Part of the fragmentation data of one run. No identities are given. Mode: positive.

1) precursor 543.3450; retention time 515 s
Mass|norm. int.
543.347|69.7
488.282|13.8
487.281|56.1
363.290|4.7
342.307|11.9
341.305|74.7
240.101|16.6
212.052|6.0
184.072|9.5
180.956|4.2
146.982|100.0
109.101|6.7
104.107|17.5
86.096|28.6

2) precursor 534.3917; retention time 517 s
Mass|norm. int.
534.396|77.8
532.376|87.4
531.359|4.5
524.371|4.1
468.208|4.2
271.984|4.1
240.102|8.1
198.089|6.7
196.067|4.3
185.075|5.0
184.074|97.6
181.026|17.4
166.062|6.2
124.999|31.3
104.107|100.0
104.086|5.0
86.099|8.4

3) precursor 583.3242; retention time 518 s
Mass|norm. int.
581.401|17.7
580.398|36.6
565.315|7.0
421.275|4.6
342.306|10.7
341.303|27.9
317.062|4.9
267.269|4.1
185.077|6.8
184.073|100.0
155.010|26.6
124.999|7.3
86.097|4.1

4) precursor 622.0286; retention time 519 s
Mass|norm. int.
622.031|67.1
620.391|32.2
539.996|6.6
477.990|4.5
341.304|5.3
185.076|5.7
184.074|100.0
125.000|5.0
86.095|4.9

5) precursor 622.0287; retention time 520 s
Mass|norm. int.
622.029|100.0
620.391|21.9
558.012|7.6
540.012|12.2
477.984|4.9
475.993|4.1
443.257|4.3
393.973|7.7
342.326|3.5
341.306|18.1
290.927|3.9
283.018|9.7
265.009|3.3
247.937|3.5
229.918|3.5
228.916|4.4
204.972|3.6
185.077|6.5
184.074|77.9
176.993|3.3
151.076|3.5

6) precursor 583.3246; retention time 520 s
Mass|norm. int.
583.322|4.4
581.395|15.1
580.399|33.5
565.317|4.4
524.374|6.4
421.269|8.7
342.313|6.5
341.306|31.0
317.067|9.7
267.269|5.0
184.074|100.0
155.010|38.3
125.001|9.8
98.984|4.5

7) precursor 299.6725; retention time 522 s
Mass|norm. int.
291.680|26.4
291.167|100.0
290.817|18.5
286.953|12.7
282.159|19.8
280.777|11.8
256.063|13.1
244.027|13.1
240.097|18.2
227.061|16.2
210.963|12.1
208.001|27.1
198.968|14.3
190.965|25.5
189.108|11.5
184.075|57.7
181.028|22.3
180.954|20.1
162.943|33.4
139.030|15.3
136.932|54.4
131.003|16.9
125.002|29.6
121.022|16.6
112.993|48.7
104.106|40.5
93.073|13.1
86.097|14.3

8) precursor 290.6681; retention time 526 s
Mass|norm. int.
284.705|13.8
282.163|18.1
281.870|17.0
276.025|21.7
261.133|15.9
240.097|76.8
216.983|18.1
209.112|15.2
206.945|14.5
192.955|13.8
185.915|15.6
184.075|100.0
180.956|16.7
174.027|14.1
171.115|15.6
163.119|16.7
162.948|14.5
143.914|19.9
139.029|15.2
130.041|16.3
126.004|14.1
112.990|46.7
105.069|14.9
104.105|54.3
97.102|18.5
95.084|15.9
86.097|39.8
81.071|36.2

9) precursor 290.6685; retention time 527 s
Mass|norm. int.
282.158|84.1
278.005|36.6
274.092|50.5
271.108|36.6
256.017|44.5
247.199|38.6
219.211|42.6
219.063|37.6
207.141|50.5
199.148|36.6
180.956|39.6
169.043|39.6
166.099|38.6
166.065|50.5
154.937|72.3
152.999|46.5
149.131|65.4
136.931|38.6
135.118|52.5
119.084|35.6
112.991|52.5
111.115|36.6
109.101|100.0
104.106|70.3
93.072|64.3
91.054|40.6
85.101|45.6

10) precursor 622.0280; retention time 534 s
Mass|norm. int.
622.029|100.0
620.402|4.6
619.416|2.5
540.001|15.4
477.986|4.8
475.988|3.1
455.985|2.6
393.971|3.8
331.956|5.4
311.951|2.5
290.930|3.6
287.947|4.6
274.930|4.2
269.937|4.2
268.927|2.5
267.941|3.6
247.938|3.8
243.937|3.2
232.921|3.2
229.920|3.2
224.102|3.7
215.987|2.5
188.959|2.5
185.077|3.3
184.073|38.6
170.968|3.9
125.000|4.4
86.097|4.6

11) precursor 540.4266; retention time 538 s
Mass|norm. int.
540.429|53.7
538.384|34.6
341.325|9.4
340.322|28.2
284.266|8.6
283.263|29.2
184.073|100.0
123.117|6.1
104.108|9.8

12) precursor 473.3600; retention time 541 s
Mass|norm. int.
471.367|12.7
471.331|11.7
467.298|9.5
466.327|9.5
455.347|12.7
437.338|22.0
419.332|14.7
398.277|9.7
367.273|9.7
366.280|12.5
348.758|9.5
331.261|9.5
313.269|21.4
225.139|13.6
223.169|9.9
219.175|11.2
184.074|100.0
161.130|12.3
159.119|13.8
133.098|11.5
109.100|19.0
107.084|14.0
104.106|9.3
102.053|9.5
100.082|9.1
97.068|11.0
95.084|16.6
81.072|10.2

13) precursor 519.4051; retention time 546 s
Mass|norm. int.
519.404|6.9
501.389|4.2
223.170|10.9
205.157|4.4
184.075|100.0
124.999|13.3
104.107|27.8
93.071|4.6
86.098|4.1

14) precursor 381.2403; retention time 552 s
Mass|norm. int.
381.239|100.0
347.734|12.1
345.285|15.4
335.333|9.6
333.163|9.3
323.225|8.8
319.169|11.6
309.172|11.4
291.149|11.1
285.264|10.1
241.153|9.6
223.120|12.4
219.144|13.4
217.005|12.9
211.045|9.3
202.109|9.9
198.972|10.4
192.069|8.6
181.118|8.8
163.084|8.6
161.090|8.8
151.096|9.1
148.069|12.1
130.073|8.3
129.069|8.6
109.100|11.6
93.068|10.4
86.096|8.1

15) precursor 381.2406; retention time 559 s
Mass|norm. int.
381.240|100.0
379.360|0.9
379.330|1.1
379.263|1.0
363.282|1.2
344.272|1.6
343.264|1.6
341.246|1.5
338.341|1.4
332.258|1.0
309.240|1.4
269.208|0.9
259.208|1.1
232.222|1.0
189.125|1.3
188.118|0.8
185.090|1.1
184.069|1.0
175.113|0.8
165.081|0.9
161.135|1.4
141.064|1.4
141.036|1.2
133.094|1.1
132.086|0.9
129.070|1.5
120.066|2.1
97.049|1.0

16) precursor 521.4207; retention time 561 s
Mass|norm. int.
521.421|100.0
506.362|3.7
503.415|10.4
347.297|17.2
345.279|4.1
279.233|7.2
207.173|7.2
189.165|6.2
184.074|83.2
147.117|3.5
139.111|4.0
125.000|6.8
119.084|5.4
109.100|5.1
104.107|29.0
95.085|4.0

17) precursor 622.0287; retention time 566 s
Mass|norm. int.
622.027|100.0
620.439|2.0
619.429|4.1
604.386|2.1
578.878|1.8
558.016|2.5
540.005|16.1
515.380|2.1
478.326|2.2
477.984|3.8
448.783|2.0
414.975|1.8
393.975|3.3
371.965|2.5
354.940|2.0
351.959|2.2
331.958|5.0
329.952|2.6
309.948|3.1
287.951|3.3
269.936|3.5
267.939|2.9
248.919|3.6
247.937|3.1
227.926|5.1
204.971|2.4
184.074|6.2
137.101|1.8

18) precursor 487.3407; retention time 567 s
Mass|norm. int.
487.339|100.0
485.326|18.1
473.372|8.1
471.344|4.0
467.373|3.8
449.363|8.8
432.381|4.0
432.354|6.0
431.357|12.7
421.364|4.1
413.337|6.3
403.358|3.7
385.344|5.4
377.270|8.5
365.278|3.8
341.251|7.8
319.266|10.6
291.232|5.6
249.185|6.1
189.165|3.6
189.125|4.6
184.071|13.1
155.106|4.3
123.120|3.9
117.069|4.4
113.094|4.3
95.088|7.0
91.055|4.0

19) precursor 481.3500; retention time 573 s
Mass|norm. int.
481.351|100.0
479.373|13.6
479.345|12.9
478.811|2.3
478.336|3.6
465.354|3.4
463.336|2.2
447.346|5.6
445.332|2.8
427.337|2.6
425.310|3.4
423.350|4.2
419.270|2.2
411.332|3.0
340.259|6.0
339.249|20.4
337.234|3.9
307.259|2.1
305.246|6.2
277.217|3.0
223.171|2.9
192.111|2.4
189.134|2.0
184.072|17.8
155.012|2.1
149.130|3.1
125.096|2.0
121.102|3.5

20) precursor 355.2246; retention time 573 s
Mass|norm. int.
355.225|100.0
353.245|1.5
353.159|2.6
331.305|2.4
315.232|2.0
312.720|2.7
309.243|2.5
294.168|1.6
291.217|2.7
286.222|2.0
257.284|2.0
253.165|2.8
235.148|1.5
211.138|1.5
199.153|4.0
184.075|2.0
183.118|2.0
179.148|1.7
170.100|1.5
169.088|1.5
147.117|2.7
117.071|3.6
116.068|1.5
109.064|4.7
93.072|2.8
91.058|3.1
81.070|3.3
79.055|1.7

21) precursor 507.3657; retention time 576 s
Mass|norm. int.
507.365|100.0
505.413|4.2
505.347|9.8
493.381|3.1
489.356|3.3
488.306|9.5
487.301|20.4
475.390|3.9
473.368|4.6
459.382|3.1
453.217|8.0
432.240|4.9
431.231|11.5
376.179|4.4
375.172|16.1
340.259|11.9
339.252|35.5
337.234|3.0
320.110|9.2
319.111|5.3
279.231|4.0
264.054|3.2
263.048|6.7
227.123|13.3
184.074|21.3
166.059|3.9
104.106|9.2
95.085|5.8

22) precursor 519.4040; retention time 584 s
Mass|norm. int.
517.354|13.9
516.380|12.8
505.391|11.1
503.409|20.1
503.376|12.3
502.403|25.0
501.396|100.0
485.396|23.0
483.380|29.7
467.359|14.4
465.385|11.9
407.322|24.7
405.301|26.1
372.295|12.2
371.292|28.0
347.292|22.2
339.249|11.2
279.234|11.6
277.219|15.6
184.074|95.8
175.151|12.8
125.000|25.0
121.100|12.4
119.086|13.8
109.104|11.7
104.106|33.5
95.085|20.7
86.095|12.9

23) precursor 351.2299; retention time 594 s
Mass|norm. int.
351.233|100.0
349.335|5.1
349.258|16.0
332.166|4.4
331.297|5.0
314.162|3.9
307.228|5.3
264.265|10.0
255.121|4.2
237.106|4.5
235.096|4.4
230.123|4.3
221.079|5.5
217.030|3.9
207.142|4.0
205.153|5.0
189.019|4.3
184.072|6.0
181.077|5.5
174.993|4.4
147.122|6.5
119.090|5.2
117.071|5.8
109.103|14.0
109.062|4.2
97.103|4.7
94.071|4.4
82.072|3.9

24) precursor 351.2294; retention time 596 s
Mass|norm. int.
351.230|100.0
349.259|11.7
349.175|12.3
349.087|6.1
315.219|4.6
311.192|4.3
311.152|4.4
310.159|5.0
264.267|6.3
237.189|6.1
237.144|4.6
231.173|5.9
219.181|5.2
184.074|17.2
181.050|5.0
177.158|5.1
176.155|4.6
173.096|4.8
161.061|5.5
157.979|4.7
157.015|5.2
154.965|5.1
149.140|4.8
145.102|8.3
126.987|5.8
117.074|4.8
112.988|5.8
81.069|4.4

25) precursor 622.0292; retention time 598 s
Mass|norm. int.
622.028|100.0
620.455|3.3
620.329|2.7
619.456|3.5
619.413|4.0
558.025|4.9
540.006|11.8
478.334|2.5
477.985|4.3
415.974|3.4
393.973|3.8
351.955|2.6
331.953|6.5
329.960|4.5
311.945|5.9
287.950|3.1
285.951|2.5
270.933|2.5
269.936|6.5
267.941|3.5
246.926|2.9
245.937|6.2
243.946|3.4
229.923|4.2
228.910|3.7
227.919|6.6
184.074|12.2
140.068|2.5

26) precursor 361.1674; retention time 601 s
Mass|norm. int.
361.171|100.0
359.255|40.8
359.195|32.2
359.160|26.6
265.076|19.9
263.055|39.5
249.042|21.1
243.052|27.3
241.036|19.6
229.035|42.3
223.031|36.4
211.027|41.1
205.016|24.3
203.020|26.3
199.024|26.0
194.995|25.8
189.004|37.2
185.012|36.0
177.020|23.7
168.992|24.2
166.997|39.5
163.004|21.2
155.000|23.9
152.996|26.3
151.004|24.0
142.979|25.0
140.984|43.4
128.985|30.4

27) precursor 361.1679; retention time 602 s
Mass|norm. int.
361.173|100.0
359.252|69.8
359.183|31.2
277.072|31.5
265.075|23.7
249.047|25.2
241.039|32.5
231.036|23.7
229.037|35.3
227.019|36.5
211.027|56.7
209.009|26.0
207.033|32.3
203.024|28.0
199.000|23.2
185.010|51.9
182.980|23.2
176.993|25.7
174.989|33.3
166.995|40.6
155.001|24.2
154.963|29.2
153.992|30.7
153.019|28.5
151.004|28.2
140.984|86.4
131.001|32.0
112.990|32.7

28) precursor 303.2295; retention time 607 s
Mass|norm. int.
303.233|100.0
287.241|2.4
283.275|3.4
269.230|2.6
246.034|4.2
229.000|3.3
215.176|2.5
204.978|2.4
177.165|5.4
175.109|5.4
171.124|3.3
161.134|7.7
156.887|2.6
151.151|3.0
149.134|3.2
147.114|5.9
145.102|4.0
143.081|3.2
131.084|3.5
128.153|2.4
121.101|10.3
119.072|3.4
116.065|4.2
109.099|2.3
103.041|3.8
95.084|6.8
92.059|4.3
91.053|6.2

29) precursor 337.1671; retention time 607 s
Mass|norm. int.
337.168|100.0
335.257|10.7
335.155|14.8
303.232|7.2
253.075|9.4
239.060|10.7
227.056|6.6
225.043|15.5
223.026|7.4
213.019|6.6
203.023|11.7
199.027|10.9
199.007|6.1
189.005|21.0
185.007|7.1
182.997|6.4
181.053|6.2
176.985|8.0
174.991|15.5
170.993|13.3
169.003|7.8
165.021|13.1
159.011|8.3
153.021|7.3
152.997|11.2
143.002|6.1
140.985|12.0
83.086|7.1

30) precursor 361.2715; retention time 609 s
Mass|norm. int.
361.271|100.0
359.279|6.2
359.249|8.0
355.225|7.1
347.298|4.9
339.205|4.7
337.200|11.6
304.803|6.8
302.082|8.7
291.229|5.0
285.248|4.9
229.032|6.2
205.070|4.9
197.129|4.9
186.987|5.6
185.009|4.4
184.070|12.2
170.998|4.9
167.008|6.2
143.090|5.2
133.060|4.6
129.072|6.6
123.116|9.6
121.061|6.5
119.015|4.6
97.103|6.3
95.090|6.2
81.070|6.5

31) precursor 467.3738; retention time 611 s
Mass|norm. int.
467.376|43.6
465.355|28.0
464.343|37.4
450.368|35.7
449.361|100.0
447.347|26.4
433.365|80.4
431.355|99.5
429.340|37.2
415.360|35.7
414.342|32.1
413.344|98.7
405.377|48.3
403.361|53.1
401.344|36.3
389.338|41.1
237.191|28.0
233.228|32.5
184.073|41.5
183.106|23.9
177.163|22.3
175.150|23.0
149.133|25.7
119.086|56.9
107.087|27.1
95.086|28.5
83.085|26.6
81.069|34.1

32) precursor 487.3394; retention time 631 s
Mass|norm. int.
487.340|100.0
485.361|19.6
485.325|15.1
469.363|5.1
452.384|4.6
434.372|5.5
433.367|7.5
322.242|4.0
321.245|15.6
303.231|6.4
301.215|4.5
273.183|19.7
266.186|6.7
265.178|58.1
264.168|8.2
263.162|54.8
248.169|5.6
247.167|32.8
246.153|20.5
245.152|88.3
239.161|42.7
237.148|11.1
219.138|5.5
211.133|6.5
209.118|10.1
184.073|8.6
165.060|5.2
135.120|7.2

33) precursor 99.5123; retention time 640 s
Mass|norm. int.
97.010|100.0
89.004|6.8
88.004|35.3
87.987|5.4
83.999|6.1

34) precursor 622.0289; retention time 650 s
Mass|norm. int.
622.029|100.0
619.486|6.5
618.479|8.7
558.015|2.1
540.005|10.0
475.997|4.1
455.984|4.3
411.981|1.9
393.969|3.5
373.961|2.3
339.187|2.5
333.947|2.3
331.951|4.8
311.946|1.9
291.941|1.9
290.928|2.4
287.952|2.2
279.125|1.9
269.934|3.9
254.928|2.0
248.916|2.0
245.935|4.6
232.925|2.0
229.922|3.7
184.074|8.0
165.944|1.8
124.999|2.0
108.087|4.0

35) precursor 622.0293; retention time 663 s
Mass|norm. int.
622.029|100.0
620.472|3.3
619.491|10.2
618.482|14.0
601.461|3.0
589.472|2.3
587.474|2.5
579.342|3.4
558.016|4.8
540.012|9.0
477.990|9.8
476.001|4.8
455.988|3.6
403.369|2.0
349.970|2.3
331.956|2.8
329.960|4.7
315.113|2.1
291.940|2.6
290.926|4.1
252.931|7.3
245.938|2.5
244.937|2.4
227.928|4.0
212.918|3.3
208.968|2.2
204.974|2.6
184.072|3.7

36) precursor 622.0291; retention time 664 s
Mass|norm. int.
622.029|100.0
620.490|3.9
619.484|15.2
618.478|15.9
579.347|4.4
539.998|9.7
477.995|6.9
475.996|4.6
455.985|4.8
433.368|2.9
413.975|6.8
393.970|7.0
331.951|6.9
291.940|3.2
291.169|3.7
269.932|4.6
247.931|3.9
245.940|5.5
244.926|2.5
243.941|2.9
227.922|5.9
226.916|4.0
225.929|2.7
188.960|3.1
184.070|5.2
181.049|2.7
172.992|2.7
125.990|2.9

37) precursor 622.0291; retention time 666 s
Mass|norm. int.
622.030|100.0
620.486|3.6
620.425|2.3
619.490|7.8
619.437|3.7
618.466|11.7
604.488|2.6
602.482|1.7
601.491|1.9
558.021|3.6
540.000|10.3
477.993|3.5
455.986|4.0
429.370|1.7
411.980|1.8
393.967|4.4
391.212|1.7
349.966|3.0
334.934|1.9
312.934|1.8
289.940|2.5
287.952|1.8
285.947|2.3
269.935|1.8
267.942|2.1
245.935|2.3
162.967|1.9
112.974|1.8

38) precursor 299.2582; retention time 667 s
Mass|norm. int.
299.258|100.0
281.252|38.8
263.232|35.3
222.234|24.7
211.050|30.0
191.155|22.9
188.050|21.2
184.076|25.9
167.181|22.9
167.139|29.4
167.107|22.9
165.127|24.7
153.127|20.6
143.107|23.5
139.146|58.8
127.113|24.1
126.138|32.3
125.097|25.3
123.120|21.8
121.104|22.9
111.118|35.3
97.101|65.3
97.012|24.1
96.868|30.6
89.057|28.8
84.089|22.9
83.086|61.8
79.056|22.3

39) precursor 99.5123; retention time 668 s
Mass|norm. int.
98.009|24.0
97.010|100.0
96.985|8.1
96.012|7.2
89.002|33.0
88.005|34.0
84.000|9.7
83.072|9.9
79.101|6.9
79.060|6.0
79.001|17.6

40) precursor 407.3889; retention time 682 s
Mass|norm. int.
407.385|9.4
405.376|67.0
405.304|9.2
397.832|12.0
389.382|12.9
389.346|7.8
387.243|8.3
371.385|10.1
283.269|7.8
279.228|8.3
277.224|9.6
264.266|12.7
263.260|13.0
262.256|21.2
185.073|17.6
184.071|100.0
163.137|8.3
163.110|8.3
149.130|10.9
143.088|7.8
137.097|7.8
123.116|12.1
111.111|9.2
109.102|12.1
97.100|29.2
86.096|22.1
85.102|9.4
83.085|34.4

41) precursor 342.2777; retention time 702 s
Mass|norm. int.
340.352|5.1
340.299|7.2
263.261|15.4
262.250|60.3
185.078|4.1
184.074|100.0
158.995|6.5
139.112|4.4
134.077|6.7
125.133|4.6
124.998|14.7
122.098|4.2
112.109|4.8
109.044|4.9
100.076|4.4
97.103|10.0

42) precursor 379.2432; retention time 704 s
Mass|norm. int.
379.244|21.2
371.235|15.0
370.239|21.6
318.172|5.2
274.995|5.2
273.994|4.4
260.234|6.7
252.120|8.3
251.123|17.8
236.992|5.8
232.208|5.5
192.042|4.2
185.078|12.5
184.074|100.0
165.019|4.2
155.002|6.0
142.991|4.6
125.000|4.4
86.098|10.4

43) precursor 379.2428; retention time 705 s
Mass|norm. int.
379.243|19.1
372.232|4.7
371.237|10.1
370.236|16.5
262.254|6.1
260.234|7.4
252.127|4.8
251.122|13.9
250.075|4.2
222.965|4.9
185.077|4.5
184.074|100.0

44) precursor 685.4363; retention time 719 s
Mass|norm. int.
685.436|100.0
184.072|34.5
166.062|1.8
125.000|4.4
123.114|1.6

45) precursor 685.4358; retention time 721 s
Mass|norm. int.
685.434|100.0
185.077|4.2
184.073|87.9
125.000|3.6
86.096|3.8

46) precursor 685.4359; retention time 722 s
Mass|norm. int.
685.434|79.8
184.074|100.0
124.999|7.4

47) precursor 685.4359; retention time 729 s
Mass|norm. int.
685.437|30.5
184.074|100.0
124.999|6.2

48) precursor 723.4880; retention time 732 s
Mass|norm. int.
686.439|33.7
685.435|90.8
665.467|5.7
664.458|21.6
663.454|42.5
608.386|6.0
607.391|13.6
552.335|8.6
551.327|36.0
496.270|15.3
495.265|54.6
440.205|9.1
439.202|34.3
384.142|4.8
383.140|28.5
328.082|6.0
327.079|27.2
251.047|5.2
185.076|6.6
184.074|100.0
124.999|7.6

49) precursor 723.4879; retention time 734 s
Mass|norm. int.
720.583|5.1
687.441|4.2
686.438|26.9
685.436|92.1
665.460|7.3
664.457|32.8
663.455|60.1
608.399|7.7
607.393|17.2
552.335|11.2
551.328|30.7
497.276|4.2
496.272|8.2
495.266|49.5
440.206|9.4
439.203|21.8
384.142|5.6
383.141|23.4
328.082|5.6
327.078|23.9
251.046|5.6
184.074|100.0
124.999|7.8

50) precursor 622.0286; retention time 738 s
Mass|norm. int.
622.030|100.0
620.494|35.2
619.490|70.6
605.508|4.1
540.007|15.2
477.989|3.3
475.991|3.3
455.987|6.2
413.976|3.4
373.967|4.1
340.254|6.1
339.252|21.3
338.235|4.0
337.236|2.9
331.956|6.1
289.943|2.9
269.935|5.4
268.927|2.9
250.912|3.9
248.913|3.9
247.933|8.0
245.933|9.3
243.944|4.3
227.925|5.3
225.931|3.5
215.174|3.5
184.082|3.4

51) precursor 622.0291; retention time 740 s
Mass|norm. int.
622.032|100.0
620.497|18.2
619.490|49.7
619.412|2.1
618.489|2.3
540.006|4.7
477.987|3.9
475.986|2.3
415.971|2.3
393.979|3.1
352.958|2.5
340.249|6.8
339.251|13.6
331.957|2.8
329.954|3.1
309.950|2.9
291.932|2.3
290.929|2.9
289.948|2.7
246.923|2.6
243.935|5.0
228.910|4.4
227.926|5.3
225.931|2.1
191.960|2.2
186.964|3.5
184.077|2.7
165.950|2.0

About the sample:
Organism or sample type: Homo sapiens
Acquired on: maXis 4G
Study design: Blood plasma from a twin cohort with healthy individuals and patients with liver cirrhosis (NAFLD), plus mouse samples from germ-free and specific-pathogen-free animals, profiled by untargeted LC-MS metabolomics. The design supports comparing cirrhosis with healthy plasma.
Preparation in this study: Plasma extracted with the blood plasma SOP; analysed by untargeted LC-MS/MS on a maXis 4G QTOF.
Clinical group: healthy
Material: blood plasma
Dataset: Nobel twin study blood plasma
Tags: blood, serum, twins, NAFLD, Cirrhosis
